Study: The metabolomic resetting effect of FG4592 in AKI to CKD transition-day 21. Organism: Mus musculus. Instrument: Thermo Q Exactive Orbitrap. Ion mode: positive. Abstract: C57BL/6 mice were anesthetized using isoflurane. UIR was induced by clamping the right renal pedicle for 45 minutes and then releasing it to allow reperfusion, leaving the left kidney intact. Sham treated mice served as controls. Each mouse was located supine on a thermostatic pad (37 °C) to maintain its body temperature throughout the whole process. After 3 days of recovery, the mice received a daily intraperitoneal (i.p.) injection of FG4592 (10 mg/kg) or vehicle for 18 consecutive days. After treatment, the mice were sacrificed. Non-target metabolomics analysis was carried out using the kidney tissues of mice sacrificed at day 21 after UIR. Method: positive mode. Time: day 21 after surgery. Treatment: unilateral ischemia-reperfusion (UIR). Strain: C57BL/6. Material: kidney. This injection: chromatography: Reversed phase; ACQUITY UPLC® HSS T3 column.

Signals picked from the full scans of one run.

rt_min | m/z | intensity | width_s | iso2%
13.23 | 122.1 | 2.4e5 | 63 | -
13.23 | 374.3 | 2.1e5 | 8 | -
13.26 | 460.3 | 3.8e6 | 8 | -
13.26 | 442.4 | 8.6e5 | 6 | -
13.26 | 336.3 | 7.5e5 | 18 | -
13.26 | 119.1 | 4.4e5 | 37 | -
13.26 | 454.2 | 3.0e5 | 5 | -
13.26 | 209.1 | 2.9e5 | 8 | -
13.26 | 330.2 | 2.6e5 | 11 | -
13.26 | 142.1 | 2.0e5 | 33 | -
13.28 | 315.3 | 9.3e5 | 6 | -
13.28 | 286.3 | 9.0e5 | 8 | -
13.28 | 140.1 | 5.9e5 | 9 | -
13.28 | 151.1 | 5.2e5 | 14 | -
13.28 | 331.3 | 4.9e5 | 8 | -
13.28 | 108.0 | 4.6e5 | 42 | -
13.28 | 177.1 | 3.9e5 | 9 | -
13.28 | 237.0 | 3.5e5 | 60 | -
13.28 | 285.2 | 3.1e5 | 11 | -
13.28 | 267.1 | 2.3e5 | 6 | -
13.28 | 169.1 | 2.0e5 | 18 | -
13.31 | 218.2 | 3.5e6 | 5 | -
13.31 | 354.3 | 3.0e6 | 8 | -
13.31 | 155.0 | 1.8e6 | 6 | -
13.31 | 398.4 | 1.7e6 | 6 | -
13.31 | 159.0 | 1.6e6 | 50 | -
13.31 | 120.1 | 1.1e6 | 18 | -
13.31 | 198.0 | 1.0e6 | 76 | -
13.31 | 112.5 | 6.1e5 | 38 | -
13.31 | 310.3 | 3.9e5 | 14 | -
13.31 | 154.0 | 2.8e5 | 36 | -
13.31 | 99.0 | 2.1e5 | 38 | -
13.33 | 181.0 | 3.6e6 | 62 | -
13.33 | 137.0 | 1.7e6 | 11 | -
13.33 | 111.5 | 1.7e6 | 90 | -
13.33 | 171.1 | 1.7e6 | 51 | -
13.33 | 296.2 | 1.5e6 | 24 | -
13.33 | 196.0 | 1.3e6 | 47 | -
13.33 | 130.5 | 1.1e6 | 43 | -
13.33 | 523.4 | 7.5e5 | 5 | -
13.33 | 470.3 | 6.9e5 | 5 | -
13.33 | 338.3 | 5.9e5 | 6 | -
13.33 | 787.7 | 5.3e5 | 18 | -
13.33 | 107.1 | 4.3e5 | 20 | -
13.33 | 392.3 | 3.9e5 | 6 | -
13.33 | 228.0 | 3.6e5 | 57 | -
13.33 | 167.0 | 2.9e5 | 38 | -
13.33 | 442.4 | 2.9e5 | 9 | -
13.33 | 183.1 | 2.7e5 | 27 | -
13.33 | 708.5 | 2.4e5 | 12 | -
13.36 | 132.5 | 3.2e6 | 52 | -
13.36 | 142.0 | 2.3e6 | 45 | -
13.36 | 269.1 | 2.1e6 | 5 | -
13.36 | 166.0 | 2.1e6 | 62 | 15
13.36 | 327.0 | 1.6e6 | 6 | -
13.36 | 207.0 | 1.5e6 | 77 | -
13.36 | 183.0 | 1.3e6 | 30 | -
13.36 | 330.3 | 1.0e6 | 6 | -
13.36 | 814.7 | 8.3e5 | 30 | -
13.36 | 358.3 | 6.6e5 | 8 | -
13.36 | 109.5 | 6.1e5 | 50 | -
13.36 | 348.3 | 4.3e5 | 6 | -
13.36 | 186.1 | 3.8e5 | 20 | -
13.36 | 430.4 | 3.4e5 | 12 | -
13.36 | 99.0 | 3.1e5 | 13 | -
13.36 | 716.5 | 2.7e5 | 29 | -
13.36 | 125.1 | 2.0e5 | 15 | -
13.39 | 502.3 | 2.6e6 | 9 | -
13.39 | 358.3 | 2.5e6 | 9 | -
13.39 | 166.1 | 1.8e6 | 34 | -
13.39 | 193.1 | 8.4e5 | 19 | -
13.39 | 209.0 | 5.5e5 | 77 | -
13.39 | 386.3 | 2.7e5 | 8 | -
13.39 | 167.0 | 2.6e5 | 39 | -
13.39 | 161.0 | 2.6e5 | 62 | -
13.41 | 462.4 | 3.2e6 | 4 | -
13.41 | 332.3 | 2.3e6 | 9 | -
13.41 | 88.1 | 9.0e5 | 14 | -
13.41 | 573.5 | 4.3e5 | 30 | -
13.41 | 599.5 | 4.2e5 | 27 | -
13.41 | 137.1 | 3.1e5 | 14 | -
13.41 | 506.4 | 3.0e5 | 9 | -
13.41 | 84.1 | 2.8e5 | 54 | -
13.44 | 440.4 | 3.6e6 | 6 | -
13.44 | 424.3 | 3.3e6 | 8 | -
13.44 | 185.0 | 2.0e6 | 50 | -
13.44 | 335.2 | 1.5e6 | 13 | -
13.44 | 346.3 | 1.4e6 | 7 | -
13.44 | 179.1 | 1.4e6 | 11 | -
13.44 | 484.4 | 1.3e6 | 6 | -
13.44 | 183.0 | 1.2e6 | 9 | -
13.44 | 90.5 | 1.1e6 | 31 | -
13.44 | 317.2 | 1.0e6 | 13 | -
13.44 | 226.0 | 9.8e5 | 22 | -
13.44 | 342.3 | 8.6e5 | 6 | -
13.44 | 345.2 | 4.5e5 | 12 | -
13.44 | 271.2 | 3.1e5 | 12 | -
13.44 | 466.3 | 2.9e5 | 27 | -
13.44 | 857.5 | 2.5e5 | 54 | -
13.46 | 179.1 | 3.5e6 | 4 | -
13.46 | 358.3 | 3.0e6 | 9 | -
13.46 | 118.1 | 2.7e6 | 27 | -
13.46 | 101.1 | 2.2e6 | 12 | -
13.46 | 101.1 | 1.7e6 | 10 | -
13.46 | 544.3 | 1.4e6 | 12 | -
13.46 | 144.1 | 1.3e6 | 56 | -
13.46 | 338.3 | 8.4e5 | 10 | -
13.46 | 316.3 | 8.0e5 | 17 | -
13.46 | 145.0 | 7.7e5 | 56 | -
13.46 | 114.1 | 7.7e5 | 15 | -
13.46 | 317.2 | 6.6e5 | 6 | -
13.46 | 150.1 | 5.6e5 | 12 | -
13.46 | 290.3 | 5.4e5 | 4 | -
13.46 | 454.8 | 4.4e5 | 7 | -
13.46 | 768.5 | 3.7e5 | 13 | -
13.46 | 170.1 | 2.5e5 | 9 | -
13.46 | 125.1 | 2.4e5 | 34 | -
13.46 | 255.2 | 2.3e5 | 9 | -
13.46 | 528.4 | 2.2e5 | 7 | -
13.46 | 116.1 | 2.2e5 | 13 | -
13.48 | 409.2 | 4.1e6 | 6 | -
13.48 | 256.6 | 2.6e6 | 6 | -
13.48 | 104.1 | 1.8e6 | 9 | -
13.48 | 137.0 | 1.5e6 | 24 | -
13.48 | 141.1 | 5.5e5 | 16 | -
13.48 | 714.5 | 4.6e5 | 26 | -
13.48 | 143.0 | 4.5e5 | 31 | -
13.48 | 318.3 | 4.2e5 | 31 | -
13.48 | 106.0 | 2.8e5 | 86 | -
13.48 | 392.3 | 2.3e5 | 50 | -
13.51 | 415.2 | 3.7e6 | 7 | -
13.51 | 328.3 | 7.0e5 | 10 | -
13.51 | 240.2 | 6.9e5 | 7 | -
13.51 | 788.6 | 5.2e5 | 16 | -
13.51 | 366.3 | 4.4e5 | 10 | -
13.51 | 209.2 | 3.4e5 | 9 | -
13.51 | 355.7 | 2.7e5 | 13 | -
13.51 | 574.5 | 2.6e5 | 43 | -
13.51 | 280.3 | 2.5e5 | 14 | -
13.51 | 412.3 | 2.5e5 | 9 | -
13.51 | 600.5 | 2.2e5 | 32 | -
13.53 | 101.1 | 1.8e6 | 6 | -
13.53 | 378.3 | 1.6e6 | 4 | -
13.53 | 814.7 | 1.4e6 | 10 | -
13.53 | 257.1 | 1.2e6 | 16 | -
13.53 | 572.4 | 1.0e6 | 10 | -
13.53 | 546.3 | 9.5e5 | 9 | -
13.53 | 234.1 | 8.5e5 | 16 | -
13.53 | 432.2 | 7.6e5 | 9 | -
13.53 | 298.3 | 7.6e5 | 17 | -
13.53 | 188.0 | 6.7e5 | 16 | -
13.53 | 328.4 | 5.6e5 | 6 | -
13.53 | 144.1 | 5.3e5 | 79 | -
13.53 | 360.7 | 4.3e5 | 12 | -
13.53 | 358.7 | 3.9e5 | 7 | -
13.53 | 254.6 | 3.4e5 | 16 | -
13.53 | 257.2 | 3.3e5 | 12 | -
13.53 | 378.8 | 3.1e5 | 12 | -
13.53 | 385.3 | 2.4e5 | 12 | -
13.53 | 169.1 | 2.4e5 | 12 | -
13.56 | 466.4 | 2.7e6 | 6 | 25
13.56 | 744.6 | 1.1e6 | 40 | -
13.56 | 784.6 | 1.0e6 | 16 | -
13.56 | 344.3 | 8.4e5 | 9 | -
13.56 | 179.0 | 8.0e5 | 66 | -
13.56 | 398.3 | 7.9e5 | 6 | -
13.56 | 102.1 | 7.6e5 | 45 | -
13.56 | 252.1 | 6.2e5 | 12 | -
13.56 | 455.8 | 6.0e5 | 15 | -
13.56 | 716.5 | 4.8e5 | 12 | -
13.56 | 107.1 | 4.7e5 | 36 | -
13.56 | 510.4 | 3.2e5 | 10 | -
13.56 | 174.1 | 2.7e5 | 16 | -
13.56 | 409.4 | 2.3e5 | 33 | -
13.56 | 182.1 | 2.0e5 | 22 | -
13.58 | 461.3 | 3.6e6 | 6 | -
13.58 | 299.1 | 2.4e6 | 6 | -
13.58 | 480.3 | 2.3e6 | 9 | -
13.58 | 265.3 | 2.2e6 | 12 | -
13.58 | 359.2 | 2.1e6 | 10 | -
13.58 | 397.2 | 1.6e6 | 7 | -
13.58 | 697.5 | 1.4e6 | 40 | -
13.58 | 516.3 | 1.3e6 | 7 | -
13.58 | 437.2 | 1.3e6 | 7 | -
13.58 | 165.1 | 1.2e6 | 6 | -
13.58 | 277.1 | 1.2e6 | 7 | -
13.58 | 92.7 | 1.1e6 | 6 | -
13.58 | 295.1 | 1.1e6 | 6 | -
13.58 | 361.3 | 9.2e5 | 10 | -
13.58 | 760.6 | 8.0e5 | 31 | 26
13.58 | 114.1 | 7.4e5 | 9 | -
13.58 | 450.4 | 7.2e5 | 9 | -
13.58 | 573.5 | 6.7e5 | 34 | -
13.58 | 323.3 | 6.5e5 | 9 | -
13.58 | 447.3 | 6.4e5 | 7 | -
13.58 | 835.5 | 6.3e5 | 74 | -
13.58 | 235.6 | 6.2e5 | 16 | -
13.58 | 621.3 | 6.2e5 | 13 | -
13.58 | 599.5 | 6.1e5 | 30 | -
13.58 | 221.2 | 6.0e5 | 13 | -
13.58 | 456.2 | 5.4e5 | 6 | -
13.58 | 129.1 | 5.3e5 | 7 | -
13.58 | 390.3 | 4.9e5 | 7 | -
13.58 | 548.4 | 4.5e5 | 6 | -
13.58 | 109.2 | 3.9e5 | 9 | -
13.58 | 244.1 | 3.7e5 | 13 | -
13.58 | 216.0 | 3.6e5 | 36 | -
13.58 | 538.4 | 3.2e5 | 22 | -
13.58 | 152.1 | 2.9e5 | 65 | -
13.58 | 426.3 | 2.2e5 | 9 | -
13.61 | 256.6 | 3.8e6 | 10 | -
13.61 | 813.7 | 3.6e6 | 37 | 17
13.61 | 256.3 | 2.8e6 | 6 | -
13.61 | 256.1 | 2.6e6 | 15 | -
13.61 | 379.8 | 2.6e6 | 15 | -
13.61 | 575.5 | 2.2e6 | 45 | -
13.61 | 467.2 | 1.5e6 | 15 | -
13.61 | 787.7 | 1.2e6 | 34 | 16
13.61 | 279.2 | 1.1e6 | 7 | -
13.61 | 236.1 | 1.1e6 | 16 | -
13.61 | 359.7 | 1.0e6 | 12 | -
13.61 | 568.3 | 1.0e6 | 26 | -
13.61 | 312.3 | 8.1e5 | 9 | -
13.61 | 437.2 | 7.8e5 | 6 | -
13.61 | 756.6 | 7.8e5 | 31 | -
13.61 | 247.2 | 7.0e5 | 12 | -
13.61 | 192.0 | 6.5e5 | 14 | -
13.61 | 150.1 | 5.9e5 | 7 | -
13.61 | 353.3 | 5.7e5 | 14 | -
13.61 | 123.1 | 3.7e5 | 16 | -
13.61 | 710.5 | 3.5e5 | 9 | -
13.61 | 154.1 | 2.8e5 | 75 | -
13.61 | 693.4 | 2.7e5 | 43 | -
13.61 | 299.3 | 2.5e5 | 10 | -
13.61 | 397.4 | 2.5e5 | 28 | -
13.61 | 527.4 | 2.4e5 | 12 | -
13.61 | 217.2 | 2.3e5 | 18 | -
13.63 | 116.1 | 3.0e6 | 36 | -
13.63 | 376.3 | 3.0e6 | 7 | -
13.63 | 235.1 | 2.8e6 | 16 | -
13.63 | 132.1 | 2.6e6 | 29 | -
13.63 | 142.0 | 2.2e6 | 15 | -
13.63 | 350.3 | 2.1e6 | 6 | -
13.63 | 101.1 | 1.8e6 | 12 | -
13.63 | 140.1 | 1.7e6 | 15 | -
13.63 | 376.8 | 1.4e6 | 7 | -
13.63 | 500.3 | 1.3e6 | 9 | -
13.63 | 380.3 | 1.2e6 | 12 | -
13.63 | 256.2 | 1.2e6 | 6 | -
13.63 | 344.4 | 1.1e6 | 6 | -
13.63 | 105.0 | 1.1e6 | 65 | -
13.63 | 742.5 | 1.1e6 | 36 | -
13.63 | 231.0 | 1.0e6 | 18 | -
13.63 | 542.3 | 9.3e5 | 6 | -
13.63 | 88.1 | 6.9e5 | 7 | -
13.63 | 130.1 | 6.7e5 | 42 | -
13.63 | 337.2 | 6.4e5 | 7 | -
13.63 | 844.7 | 6.2e5 | 47 | -
13.63 | 146.1 | 5.6e5 | 31 | -
13.63 | 787.6 | 5.6e5 | 40 | -
13.63 | 524.9 | 4.8e5 | 12 | -
13.63 | 278.2 | 4.5e5 | 6 | -
13.63 | 233.0 | 4.4e5 | 15 | -
13.63 | 814.6 | 4.1e5 | 25 | -
13.63 | 193.2 | 4.1e5 | 16 | -
13.63 | 276.2 | 3.9e5 | 15 | -
13.63 | 801.7 | 3.8e5 | 36 | -
13.63 | 234.6 | 3.2e5 | 15 | -
13.63 | 762.5 | 2.8e5 | 47 | -
13.63 | 754.5 | 2.7e5 | 40 | -
13.63 | 357.7 | 2.5e5 | 12 | -
13.63 | 233.6 | 2.5e5 | 14 | -
13.63 | 715.5 | 2.4e5 | 49 | -
13.63 | 337.3 | 2.1e5 | 48 | -
13.65 | 182.0 | 1.2e6 | 9 | -
13.65 | 298.3 | 1.1e6 | 6 | -
13.65 | 546.4 | 1.1e6 | 11 | -
13.65 | 685.4 | 8.2e5 | 9 | -
13.65 | 131.1 | 5.2e5 | 39 | -
13.65 | 194.1 | 4.8e5 | 21 | -
13.65 | 301.1 | 3.3e5 | 26 | -
13.65 | 222.0 | 2.2e5 | 43 | -
13.68 | 482.3 | 3.1e6 | 16 | -
13.68 | 413.3 | 2.3e6 | 6 | -
13.68 | 271.3 | 8.7e5 | 6 | -
13.68 | 114.1 | 8.7e5 | 5 | -
13.68 | 373.3 | 5.9e5 | 9 | -
13.68 | 297.2 | 5.6e5 | 11 | -
13.68 | 158.1 | 4.5e5 | 92 | -
13.68 | 391.3 | 4.4e5 | 9 | -
13.68 | 144.0 | 3.6e5 | 78 | -
13.68 | 191.1 | 3.4e5 | 21 | -
13.68 | 803.6 | 3.1e5 | 8 | -
13.68 | 182.0 | 2.8e5 | 50 | -
13.68 | 154.1 | 2.3e5 | 23 | -
13.68 | 135.1 | 2.2e5 | 8 | -
13.68 | 406.3 | 2.0e5 | 13 | -
13.70 | 342.4 | 2.6e6 | 6 | -
13.70 | 284.3 | 1.8e6 | 5 | -
13.70 | 120.1 | 1.0e6 | 37 | -
13.70 | 114.1 | 7.8e5 | 6 | -
13.70 | 671.5 | 6.8e5 | 50 | -
13.70 | 109.5 | 4.2e5 | 24 | -
13.70 | 341.3 | 4.1e5 | 31 | -
13.70 | 716.5 | 3.5e5 | 11 | -
13.70 | 133.0 | 3.3e5 | 59 | -
13.70 | 251.2 | 2.0e5 | 7 | -
13.73 | 468.3 | 2.9e6 | 6 | -
13.73 | 191.1 | 1.3e6 | 6 | -
13.73 | 298.3 | 1.1e6 | 11 | -
13.73 | 88.1 | 7.3e5 | 6 | -
13.73 | 344.3 | 7.3e5 | 9 | -
13.75 | 256.3 | 3.6e6 | 11 | -
13.75 | 526.3 | 1.4e6 | 31 | -
13.75 | 171.1 | 1.2e6 | 101 | -
13.75 | 688.3 | 8.4e5 | 11 | -
13.75 | 104.1 | 7.3e5 | 16 | -
13.75 | 132.0 | 7.1e5 | 20 | -
13.75 | 526.4 | 6.6e5 | 14 | -
13.75 | 121.0 | 4.0e5 | 26 | -
13.75 | 186.1 | 3.2e5 | 15 | -
13.75 | 273.1 | 2.8e5 | 6 | -
13.75 | 507.2 | 2.3e5 | 9 | -
13.75 | 140.1 | 2.1e5 | 17 | -
13.75 | 133.1 | 2.1e5 | 28 | -
13.78 | 681.3 | 4.1e6 | 9 | 12
13.78 | 469.3 | 3.8e6 | 9 | -
13.78 | 451.3 | 2.6e6 | 9 | -
13.78 | 827.4 | 1.9e6 | 9 | 18
13.78 | 104.1 | 1.7e6 | 18 | -
13.78 | 747.4 | 1.6e6 | 9 | -
13.78 | 142.0 | 1.6e6 | 6 | -
13.78 | 542.3 | 1.5e6 | 6 | -
13.78 | 791.4 | 1.2e6 | 9 | 17
13.78 | 288.3 | 9.0e5 | 15 | -
13.78 | 601.4 | 7.6e5 | 8 | -
13.78 | 180.1 | 7.1e5 | 6 | -
13.78 | 186.1 | 4.3e5 | 5 | -
13.78 | 143.0 | 3.2e5 | 21 | -
13.78 | 989.4 | 3.0e5 | 8 | -
13.78 | 255.1 | 2.9e5 | 15 | -
13.78 | 569.3 | 2.8e5 | 30 | -
13.78 | 188.1 | 2.1e5 | 18 | -
13.78 | 309.1 | 2.1e5 | 6 | -
13.78 | 117.1 | 2.0e5 | 20 | -
13.81 | 118.1 | 3.3e6 | 9 | -
13.81 | 414.4 | 3.0e6 | 6 | -
13.81 | 156.0 | 1.2e6 | 17 | -
13.81 | 288.2 | 1.1e6 | 15 | -
13.81 | 415.4 | 8.2e5 | 6 | -
13.81 | 339.2 | 3.9e5 | 5 | -
13.81 | 135.0 | 2.9e5 | 36 | -
13.81 | 858.6 | 2.3e5 | 15 | -
13.83 | 452.3 | 2.0e6 | 6 | -
13.83 | 494.3 | 1.9e6 | 8 | -
13.83 | 490.4 | 1.5e6 | 9 | -
13.83 | 137.1 | 1.4e6 | 8 | -
13.83 | 147.0 | 1.4e6 | 67 | -
13.83 | 664.3 | 1.2e6 | 9 | -
13.83 | 114.1 | 9.6e5 | 17 | -
13.83 | 219.2 | 6.9e5 | 11 | -
13.83 | 150.1 | 5.6e5 | 14 | -
13.83 | 370.4 | 4.6e5 | 8 | -
13.83 | 527.3 | 3.4e5 | 14 | -
13.83 | 672.5 | 3.0e5 | 54 | -
13.83 | 278.2 | 2.7e5 | 11 | -
13.83 | 160.1 | 2.6e5 | 33 | -
13.83 | 122.1 | 2.1e5 | 11 | -
13.83 | 221.2 | 2.0e5 | 14 | -
13.85 | 101.1 | 1.9e6 | 21 | -
13.85 | 414.4 | 1.9e6 | 6 | -
13.85 | 183.0 | 1.3e6 | 20 | -
13.85 | 170.2 | 1.0e6 | 6 | -
13.85 | 119.1 | 9.6e5 | 11 | -
13.85 | 88.1 | 8.8e5 | 11 | -
13.85 | 135.1 | 7.7e5 | 9 | -
13.85 | 424.4 | 7.4e5 | 6 | -
13.85 | 281.1 | 5.9e5 | 8 | -
13.85 | 298.3 | 5.1e5 | 6 | -
13.85 | 354.3 | 4.5e5 | 11 | -
13.85 | 187.1 | 3.0e5 | 27 | -
13.85 | 186.1 | 3.0e5 | 12 | -
13.85 | 368.4 | 2.5e5 | 9 | -
13.85 | 167.1 | 2.3e5 | 30 | -
13.85 | 398.8 | 2.2e5 | 17 | -
13.85 | 851.4 | 2.1e5 | 9 | -
13.85 | 155.1 | 2.1e5 | 30 | -
13.88 | 460.3 | 3.7e6 | 6 | -
13.88 | 432.2 | 1.6e6 | 8 | -
13.88 | 314.3 | 1.1e6 | 6 | -
13.88 | 518.3 | 9.7e5 | 12 | 23
13.88 | 374.4 | 9.5e5 | 8 | -
13.88 | 163.0 | 3.0e5 | 20 | -
13.88 | 407.3 | 2.7e5 | 15 | -
13.88 | 167.1 | 2.2e5 | 18 | -
13.91 | 224.0 | 3.1e6 | 69 | -
13.91 | 145.0 | 3.0e6 | 65 | -
13.91 | 104.1 | 2.0e6 | 9 | -
13.91 | 784.6 | 1.4e6 | 21 | 9
13.91 | 502.4 | 1.1e6 | 8 | -
